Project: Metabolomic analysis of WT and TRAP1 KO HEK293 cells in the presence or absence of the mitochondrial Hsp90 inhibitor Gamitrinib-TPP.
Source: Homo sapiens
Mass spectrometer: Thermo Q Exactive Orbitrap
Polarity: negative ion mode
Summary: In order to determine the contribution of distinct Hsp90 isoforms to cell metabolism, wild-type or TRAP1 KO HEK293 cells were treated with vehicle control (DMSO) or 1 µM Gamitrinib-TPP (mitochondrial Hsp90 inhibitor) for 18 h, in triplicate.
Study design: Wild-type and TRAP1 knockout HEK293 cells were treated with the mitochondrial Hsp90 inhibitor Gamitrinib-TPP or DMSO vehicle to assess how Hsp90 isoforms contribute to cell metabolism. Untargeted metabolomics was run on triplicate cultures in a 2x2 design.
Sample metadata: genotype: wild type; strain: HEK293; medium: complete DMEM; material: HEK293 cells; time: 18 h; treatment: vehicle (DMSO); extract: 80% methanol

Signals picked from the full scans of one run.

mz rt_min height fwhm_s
216.919 14.70 3.4e5 20
178.963 14.70 1.9e5 18
98.964 14.70 8.8e4 21
118.942 14.70 7.8e4 16
194.917 14.70 6.6e4 10
238.892 14.70 6.3e4 13
394.924 14.70 5.9e4 13
260.873 14.70 5.1e4 13
96.972 14.70 5.0e4 25
260.883 14.70 3.7e4 20
198.908 14.70 3.1e4 12
358.850 14.70 3.0e4 9
96.935 14.70 2.9e4 17
246.932 14.70 2.7e4 10
232.893 14.70 2.7e4 8
254.904 14.72 3.6e5 18
334.958 14.72 2.6e5 13
282.953 14.72 1.9e5 16
218.945 14.72 1.6e5 17
324.909 14.72 1.3e5 10
324.919 14.72 1.1e5 21
148.965 14.72 9.1e4 18
96.957 14.72 8.8e4 9
336.869 14.72 7.0e4 13
135.032 14.72 6.3e4 165
342.920 14.72 6.0e4 10
336.859 14.72 5.0e4 10
296.922 14.72 2.8e4 8
272.915 14.74 3.7e5 18
195.927 14.74 1.6e5 12
218.905 14.74 6.8e4 13
236.894 14.74 4.4e4 14
97.960 14.76 9.6e4 18
176.917 14.76 7.7e4 12
254.895 14.76 6.7e4 9
246.949 14.76 4.3e4 21
196.886 14.76 3.7e4 9
520.917 14.76 3.1e4 24
175.937 14.79 2.4e5 18
253.915 14.79 1.5e5 21
372.985 14.79 7.7e4 12
269.950 14.79 7.4e4 12
140.967 14.79 5.4e4 21
126.905 14.79 3.7e4 322
156.927 14.79 2.9e4 9
218.007 14.79 2.8e4 30
722.876 14.79 2.8e4 10
535.085 14.81 2.6e5 16
442.018 14.81 2.4e5 17
602.921 14.81 1.0e5 17
604.073 14.81 7.6e4 16
580.934 14.81 4.5e4 12
217.948 14.81 4.0e4 16
245.957 14.81 3.8e4 14
165.031 14.81 3.6e4 221
386.096 14.83 4.3e5 13
564.955 14.83 4.2e5 17
300.951 14.83 1.5e5 20
773.212 14.83 1.5e5 14
282.971 14.83 1.3e5 17
299.956 14.83 8.9e4 18
586.937 14.83 7.0e4 18
326.074 14.83 4.9e4 12
270.949 14.83 3.3e4 14
275.018 14.85 4.7e5 21
504.944 14.85 3.3e5 17
271.925 14.85 2.4e5 26
240.977 14.85 2.1e5 18
330.893 14.85 2.1e5 26
332.881 14.85 1.1e5 18
350.891 14.85 9.9e4 18
314.871 14.85 6.1e4 18
493.946 14.85 5.4e4 13
155.021 14.85 2.7e4 12
272.922 14.87 2.1e5 28
426.880 14.87 8.8e4 26
624.901 14.87 5.6e4 20
289.961 14.87 4.6e4 18
542.929 14.87 4.5e4 14
344.030 14.87 4.0e4 10
795.193 14.87 2.7e4 10
354.062 14.92 5.4e4 13
95.976 14.94 1.3e5 17
526.926 14.94 9.6e4 17
350.901 14.94 8.0e4 30
332.890 14.94 4.2e4 35
162.956 14.94 4.2e4 8
276.021 14.94 3.1e4 17
336.016 14.94 2.9e4 13
339.200 14.94 2.8e4 16
200.987 14.96 2.6e5 18
137.941 14.96 1.9e5 14
254.991 14.96 1.5e5 11
246.062 14.96 1.3e5 13
269.942 14.96 8.3e4 16
195.906 14.96 6.8e4 65
136.965 14.96 4.6e4 17
255.913 14.96 3.5e4 17
646.890 14.96 3.0e4 18
110.940 14.96 2.9e4 11
